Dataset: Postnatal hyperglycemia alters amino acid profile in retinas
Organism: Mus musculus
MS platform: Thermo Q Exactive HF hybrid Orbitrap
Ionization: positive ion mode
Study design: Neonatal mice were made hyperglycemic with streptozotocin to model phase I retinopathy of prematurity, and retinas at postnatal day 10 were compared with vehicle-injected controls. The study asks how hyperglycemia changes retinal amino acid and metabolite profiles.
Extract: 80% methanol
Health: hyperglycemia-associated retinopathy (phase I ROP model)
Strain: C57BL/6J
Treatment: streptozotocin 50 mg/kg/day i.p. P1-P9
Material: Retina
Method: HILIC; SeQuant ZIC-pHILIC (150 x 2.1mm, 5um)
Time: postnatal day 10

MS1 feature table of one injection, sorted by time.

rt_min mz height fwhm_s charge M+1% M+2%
9.14 819.299 9.9e4 11 - - -
9.14 261.090 7.5e4 6 - - -
9.14 213.094 5.6e4 41 - - -
9.14 445.165 4.5e4 17 - - -
9.16 590.177 3.4e5 22 1 17 -
9.16 98.061 1.3e5 18 - - -
9.16 284.014 1.0e5 11 - - -
9.16 904.779 7.6e4 22 - - -
9.16 192.074 5.6e4 18 - - -
9.16 71.063 5.2e4 15 - - -
9.19 279.101 2.7e5 16 - - -
9.19 70.076 2.7e5 19 - - -
9.19 70.055 2.5e5 12 - - -
9.19 421.144 1.5e5 12 - - -
9.19 628.317 6.3e4 25 - - -
9.19 249.127 5.9e4 12 - - -
9.19 324.053 4.7e4 22 - - -
9.19 68.050 4.4e4 17 - - -
9.21 121.088 2.5e5 17 - - -
9.21 253.116 1.3e5 11 - - -
9.21 186.937 7.1e4 17 - - -
9.21 115.404 7.0e4 13 - - -
9.21 820.302 5.0e4 9 - - -
9.21 518.172 4.9e4 22 - - -
9.23 237.147 4.1e5 14 - - -
9.23 651.271 2.2e5 9 - - -
9.23 124.089 1.7e5 17 - - -
9.23 115.728 1.7e5 12 - - -
9.23 221.017 1.7e5 6 - - -
9.23 116.415 1.5e5 17 - - -
9.23 116.418 1.4e5 17 - - -
9.23 244.094 1.1e5 17 - - -
9.23 133.842 6.6e4 15 - - -
9.23 226.193 6.0e4 25 - - -
9.23 80.050 5.7e4 36 - - -
9.23 100.530 5.3e4 23 - - -
9.23 78.267 4.7e4 27 - - -
9.23 69.812 4.5e4 15 - - -
9.23 464.289 4.5e4 18 - - -
9.25 115.725 2.4e5 14 - - -
9.25 222.798 1.6e5 12 - - -
9.25 112.087 8.0e4 25 - - -
9.25 628.322 7.7e4 24 - - -
9.25 112.051 6.8e4 11 - - -
9.25 279.251 6.2e4 27 - - -
9.27 160.034 1.7e5 14 - - -
9.27 246.095 1.6e5 16 - - -
9.27 368.179 1.1e5 9 - - -
9.27 230.113 1.0e5 17 - - -
9.27 197.165 7.4e4 24 - - -
9.27 218.113 5.6e4 32 - - -
9.27 333.172 4.6e4 10 - - -
9.27 69.813 4.3e4 23 - - -
9.30 117.097 3.5e5 16 - - -
9.30 158.092 2.7e5 14 - - -
9.30 290.159 1.6e5 14 - - -
9.30 115.728 1.3e5 10 - - -
9.30 152.070 1.2e5 15 - - -
9.30 461.625 5.9e4 10 - - -
9.30 186.936 5.3e4 28 - - -
9.32 211.105 3.6e5 11 - - -
9.32 219.019 1.9e5 17 - - -
9.32 319.126 8.9e4 7 - - -
9.32 84.081 7.7e4 12 - - -
9.32 487.154 7.3e4 11 - - -
9.32 810.132 4.3e4 16 - - -
9.34 126.066 2.3e5 16 - - -
9.34 116.161 1.9e5 13 - - -
9.34 153.066 7.3e4 10 - - -
9.34 252.095 7.3e4 13 - - -
9.34 544.164 6.7e4 7 - - -
9.34 465.173 6.2e4 15 - - -
9.34 437.133 5.9e4 21 - - -
9.37 297.144 1.9e5 10 - - -
9.37 190.107 1.6e5 24 - - -
9.37 291.070 1.0e5 46 - - -
9.37 341.182 6.7e4 16 - - -
9.39 116.004 2.0e5 9 - - -
9.39 116.097 1.6e5 21 - - -
9.39 284.135 1.4e5 15 - - -
9.39 226.079 1.3e5 17 - - -
9.39 227.048 9.6e4 24 - - -
9.39 240.095 6.6e4 12 - - -
9.39 204.098 6.0e4 29 - - -
9.39 187.126 4.2e4 15 - - -
9.42 250.051 1.9e5 31 - - -
9.42 127.073 1.5e5 20 - - -
9.42 235.913 7.0e4 40 - - -
9.42 107.049 6.1e4 13 - - -
9.42 199.069 5.9e4 15 - - -
9.42 170.052 5.0e4 9 - - -
9.45 205.097 1.2e5 15 - - -
9.45 127.076 9.8e4 16 - - -
9.45 304.096 4.7e4 13 - - -
9.45 241.115 4.1e4 7 - - -
9.45 139.119 4.0e4 13 - - -
9.47 191.105 4.8e5 15 - - -
9.47 121.065 4.1e5 13 1 8 17
9.47 103.055 1.3e5 12 - - -
9.47 177.087 1.2e5 13 - - -
9.47 143.081 1.2e5 15 - - -
9.47 163.053 1.2e5 34 - - -
9.47 236.072 1.1e5 30 - - -
9.47 188.070 8.7e4 11 - - -
9.47 168.077 8.3e4 21 - - -
9.47 212.150 8.3e4 19 - - -
9.47 192.156 8.1e4 13 - - -
9.47 373.182 7.7e4 11 - - -
9.47 106.066 6.8e4 10 - - -
9.47 230.095 5.9e4 16 - - -
9.47 198.139 5.4e4 9 - - -
9.47 86.097 4.8e4 16 - - -
9.49 214.091 3.8e5 20 - - -
9.49 100.113 3.8e5 13 - - -
9.49 183.078 3.7e5 16 - - -
9.49 385.137 2.3e5 13 1 21 -
9.49 130.068 2.1e5 15 - - -
9.49 134.060 2.1e5 7 - - -
9.49 165.016 2.1e5 15 - - -
9.49 136.047 2.1e5 15 - - -
9.49 134.118 1.9e5 46 - - -
9.49 164.070 1.6e5 12 - - -
9.49 220.071 1.6e5 10 - - -
9.49 260.058 1.5e5 13 - - -
9.49 276.066 1.2e5 13 - - -
9.49 194.084 1.1e5 17 - - -
9.49 206.081 1.1e5 15 - - -
9.49 107.050 1.1e5 6 - - -
9.49 136.105 9.9e4 9 - - -
9.49 298.114 8.1e4 17 - - -
9.49 156.075 7.9e4 23 - - -
9.49 105.074 6.2e4 11 - - -
9.49 137.073 6.1e4 11 - - -
9.49 160.076 5.2e4 10 - - -
9.49 234.982 4.8e4 15 - - -
9.49 244.112 4.2e4 10 - - -
9.49 97.992 4.1e4 7 - - -
9.49 119.026 4.0e4 7 - - -
9.52 204.086 2.3e5 15 - - -
9.52 221.113 1.4e5 17 - - -
9.52 88.076 1.4e5 9 - - -
9.52 195.074 8.5e4 16 - - -
9.52 220.037 8.4e4 16 - - -
9.52 109.065 8.0e4 12 - - -
9.52 123.019 6.6e4 12 - - -
9.52 186.076 6.1e4 14 - - -
9.52 214.126 5.1e4 16 - - -
9.52 166.072 4.4e4 9 - - -
9.54 152.057 3.9e5 24 - - -
9.54 393.169 2.4e5 14 - - -
9.54 190.143 1.9e5 15 - - -
9.54 137.060 1.9e5 15 - - -
9.54 369.213 1.8e5 30 - - -
9.54 156.077 1.0e5 12 - - -
9.54 222.097 5.1e4 12 - - -
9.54 265.091 4.2e4 14 - - -
9.57 100.076 4.5e5 14 - - -
9.57 162.224 3.4e5 7 - - -
9.57 389.155 1.9e5 14 - - -
9.57 247.128 1.8e5 13 - - -
9.57 181.946 1.6e5 13 - - -
9.57 231.145 1.6e5 15 - - -
9.57 356.121 1.1e5 14 - - -
9.57 140.038 6.6e4 8 - - -
9.57 96.053 6.4e4 15 - - -
9.57 214.099 6.3e4 19 - - -
9.57 269.088 5.4e4 25 - - -
9.57 395.164 4.1e4 13 - - -
9.57 99.056 4.0e4 13 - - -
9.59 243.108 2.8e5 17 - - -
9.59 161.092 1.9e5 17 - - -
9.59 128.071 1.3e5 11 - - -
9.59 175.058 1.1e5 16 - - -
9.59 220.118 9.2e4 14 - - -
9.61 161.999 4.3e5 10 - - -
9.61 88.076 2.2e5 5 - - -
9.61 181.008 1.1e5 25 - - -
9.61 246.037 9.2e4 10 - - -
9.61 123.055 8.0e4 81 - - -
9.63 334.139 4.7e5 13 1 15 -
9.63 162.186 3.7e5 18 - - -
9.63 162.037 3.4e5 9 - - -
9.63 162.086 1.4e5 17 - - -
9.63 168.063 1.3e5 8 - - -
9.63 163.054 8.9e4 16 - - -
9.63 347.095 7.9e4 17 - - -
9.63 225.108 7.5e4 10 - - -
9.63 187.127 7.2e4 10 - - -
9.66 208.081 4.2e5 13 - - -
9.66 146.092 2.7e5 14 - - -
9.66 243.095 2.4e5 26 - - -
9.66 235.080 1.2e5 37 - - -
9.66 353.431 7.1e4 11 - - -
9.68 163.077 4.6e5 14 - - -
9.68 371.113 3.1e5 15 - - -
9.68 164.122 1.1e5 18 - - -
9.68 161.926 9.6e4 11 - - -
9.68 163.133 9.3e4 15 - - -
9.68 164.091 9.2e4 13 - - -
9.68 248.027 8.9e4 11 - - -
9.68 461.626 8.5e4 13 - - -
9.68 225.071 6.9e4 14 - - -
9.68 133.842 6.6e4 24 - - -
9.68 320.243 5.5e4 21 - - -
9.68 255.008 5.5e4 29 - - -
9.70 161.546 1.7e5 15 - - -
9.70 162.681 1.5e5 15 - - -
9.70 226.194 7.1e4 19 - - -
9.70 115.405 7.1e4 15 - - -
9.70 88.356 5.9e4 18 - - -
9.70 115.404 4.5e4 14 - - -
9.73 160.096 3.4e5 13 - - -
9.73 88.076 1.4e5 8 - - -
9.73 323.217 1.2e5 13 - - -
9.73 279.251 7.7e4 17 - - -
9.73 904.788 6.2e4 14 - - -
9.73 419.315 5.5e4 34 - - -
9.73 133.843 5.1e4 10 - - -
9.73 75.100 4.3e4 26 - - -
9.75 150.077 2.4e5 25 - - -
9.75 174.033 1.0e5 29 - - -
9.75 461.620 9.4e4 17 - - -
9.75 353.427 7.7e4 17 - - -
9.75 123.041 7.0e4 20 - - -
9.75 234.982 5.9e4 26 - - -
9.75 69.813 5.7e4 22 - - -
9.77 163.154 3.8e5 17 - - -
9.77 291.021 2.1e5 14 - - -
9.77 155.154 2.1e5 30 - - -
9.77 85.029 1.8e5 18 - - -
9.77 162.362 1.7e5 11 - - -
9.77 193.095 1.6e5 25 - - -
9.77 161.862 1.5e5 8 - - -
9.77 144.066 1.3e5 19 - - -
9.77 348.070 1.1e5 15 - - -
9.77 260.074 9.7e4 17 - - -
9.77 283.116 8.8e4 22 - - -
9.77 164.067 8.8e4 32 - - -
9.77 628.316 8.7e4 17 - - -
9.77 186.936 8.5e4 11 - - -
9.77 276.107 7.6e4 73 - - -
9.77 98.985 6.2e4 8 - - -
9.77 97.992 6.2e4 13 - - -
9.77 100.530 5.4e4 22 - - -
9.80 128.954 2.5e5 19 - - -
9.80 161.542 2.5e5 17 - - -
9.80 162.685 2.3e5 15 - - -
9.80 136.062 1.6e5 28 - - -
9.80 147.115 1.4e5 14 - - -
9.80 279.118 1.2e5 20 - - -
9.80 87.045 1.2e5 10 - - -
9.80 904.774 1.1e5 14 - - -
9.80 246.145 7.1e4 15 - - -
9.80 103.095 5.2e4 15 - - -
9.80 228.108 5.2e4 21 - - -
9.80 221.113 4.9e4 11 - - -
9.82 174.039 8.6e4 8 - - -
9.82 332.075 8.5e4 12 - - -
9.82 268.104 7.2e4 57 - - -
9.84 271.092 4.0e5 14 - - -
9.84 144.102 3.1e5 12 - - -
9.84 305.128 1.5e5 16 - - -
9.84 105.043 1.0e5 58 - - -
9.84 233.915 8.6e4 6 - - -
9.84 148.097 7.8e4 19 - - -
9.84 81.045 6.1e4 16 - - -
9.84 346.054 5.1e4 6 - - -
9.84 106.087 4.3e4 6 - - -
9.86 407.111 3.5e5 15 1 20 -
9.86 596.217 2.9e5 12 1 24 -
9.86 176.092 2.3e5 14 - - -
9.86 277.089 2.0e5 17 - - -
9.86 127.050 2.0e5 12 - - -
9.86 220.064 1.6e5 18 - - -
9.86 331.063 7.3e4 11 - - -
9.86 219.026 6.6e4 14 - - -
9.86 429.092 6.5e4 8 - - -
9.86 255.106 6.4e4 10 - - -
9.86 213.054 5.3e4 18 - - -
9.86 161.092 5.3e4 18 - - -
9.86 385.266 4.5e4 8 - - -
9.86 127.123 3.9e4 11 - - -
9.86 228.232 3.9e4 50 - - -
9.89 262.128 4.6e5 11 1 17 -
9.89 270.119 2.7e5 19 1 10 -
9.89 204.056 2.2e5 22 - - -
9.89 190.118 1.4e5 12 - - -
9.89 169.058 1.1e5 16 - - -
9.89 254.069 9.6e4 26 - - -
9.89 244.079 9.5e4 29 - - -
9.89 139.050 8.9e4 15 - - -
9.89 194.084 7.5e4 54 - - -
9.89 310.258 7.4e4 55 - - -
9.89 166.086 6.4e4 25 - - -
9.89 274.187 6.0e4 11 - - -
9.89 343.234 5.6e4 14 - - -
9.89 172.116 5.5e4 15 - - -
9.89 197.089 5.4e4 8 - - -
9.89 263.069 5.0e4 10 - - -
9.89 214.099 4.7e4 44 - - -
9.89 187.126 4.6e4 53 - - -
9.91 188.035 3.1e5 11 - - -
9.91 175.108 2.7e5 14 - - -
9.91 201.016 2.1e5 11 - - -
9.91 147.076 1.8e5 15 - - -
9.91 357.213 9.4e4 42 - - -
9.91 372.083 8.1e4 10 - - -
9.91 172.121 5.2e4 11 - - -
9.91 225.034 4.9e4 11 - - -
9.91 383.116 4.4e4 16 - - -
9.93 222.997 9.0e4 15 - - -
9.93 194.049 7.7e4 12 - - -
9.93 254.080 6.4e4 20 - - -
9.93 276.155 5.5e4 14 - - -
9.96 160.108 2.5e5 15 - - -
9.96 344.088 2.1e5 12 - - -
9.96 182.048 1.4e5 12 - - -
9.96 234.108 6.5e4 35 - - -
9.96 208.064 6.3e4 11 - - -
9.96 304.096 5.5e4 15 - - -
9.96 127.039 5.3e4 18 - - -
9.96 145.050 4.9e4 22 - - -
9.96 193.068 4.7e4 12 - - -
9.96 89.035 4.5e4 16 - - -
9.98 180.087 2.2e5 22 - - -
9.98 350.101 1.2e5 14 1 14 -
9.98 283.041 8.0e4 15 - - -
9.98 100.113 7.9e4 54 - - -
9.98 267.046 5.9e4 14 - - -
9.98 196.073 5.1e4 16 - - -
9.98 212.150 4.7e4 22 - - -
9.98 149.027 4.4e4 15 - - -
10.00 246.108 8.3e4 15 - - -
10.00 192.086 4.1e4 11 - - -
10.02 147.022 2.7e5 14 - - -
10.02 226.080 5.6e4 22 - - -
10.05 145.097 6.5e4 17 - - -
10.09 204.098 3.1e5 19 1 6 -
10.09 248.113 2.8e5 14 1 9 -
10.09 80.949 1.8e5 24 - - -
10.09 104.052 1.6e5 11 - - -
10.09 104.090 1.3e5 12 - - -
10.09 190.082 1.1e5 15 - - -
10.09 206.048 5.7e4 15 - - -
10.11 275.135 2.2e5 20 1 14 -
10.11 163.071 1.4e5 21 - - -
10.11 185.053 1.1e5 17 - - -
10.11 349.117 1.0e5 32 1 16 -
10.11 487.214 6.5e4 11 1 18 -
10.11 82.946 4.5e4 26 - - -
10.11 80.050 4.1e4 15 - - -
10.11 198.124 4.0e4 49 - - -
10.14 214.091 2.7e5 43 - - -
10.14 104.090 1.3e5 22 - - -
10.14 269.088 7.4e4 35 - - -
10.14 330.129 7.2e4 12 - - -
10.14 169.133 5.6e4 25 - - -
10.14 453.123 5.3e4 18 - - -
10.14 395.166 4.4e4 12 - - -
10.14 124.898 4.3e4 15 - - -
10.14 186.076 4.1e4 18 - - -
10.16 431.141 1.3e5 12 1 17 -
10.19 222.097 1.1e5 14 - - -
10.19 118.063 8.9e4 7 - - -
10.19 282.941 4.1e4 13 - - -
10.21 137.046 4.1e5 24 - - -
10.21 314.084 3.8e5 12 1 10 -
10.21 292.102 2.4e5 13 1 11 -
10.21 210.061 1.6e5 43 - - -
10.21 401.177 1.5e5 12 1 14 -
10.21 112.051 8.8e4 28 - - -
10.21 212.039 6.2e4 26 - - -
10.21 711.071 6.2e4 8 - - -
10.21 366.139 6.0e4 14 - - -
10.21 715.065 5.5e4 8 - - -
10.21 138.055 5.0e4 17 - - -
10.21 272.134 4.7e4 15 - - -
10.21 247.079 4.6e4 17 - - -
10.21 265.103 4.6e4 10 - - -
10.21 389.104 4.5e4 16 - - -
10.23 192.050 4.0e5 58 - - -
10.23 168.077 2.6e5 14 1 5 -
10.23 176.078 2.3e5 10 - - -
10.23 184.073 1.9e5 13 - - -
10.23 239.139 1.8e5 57 1 12 -
10.23 407.135 1.7e5 17 - - -
10.23 447.220 1.6e5 20 1 22 -
10.23 178.071 1.1e5 12 - - -
10.23 225.071 1.1e5 25 - - -
10.23 261.119 9.6e4 21 - - -
10.23 265.085 8.9e4 26 1 11 -
10.23 713.068 6.3e4 10 - - -
10.23 290.182 6.1e4 15 - - -
10.23 429.208 6.1e4 12 - - -
10.23 129.055 4.9e4 17 - - -
10.23 422.106 4.5e4 22 - - -
10.23 116.046 4.2e4 13 - - -
10.25 183.086 3.9e5 15 - - -
10.25 87.045 2.2e5 14 - - -
10.25 90.071 1.7e5 8 - - -
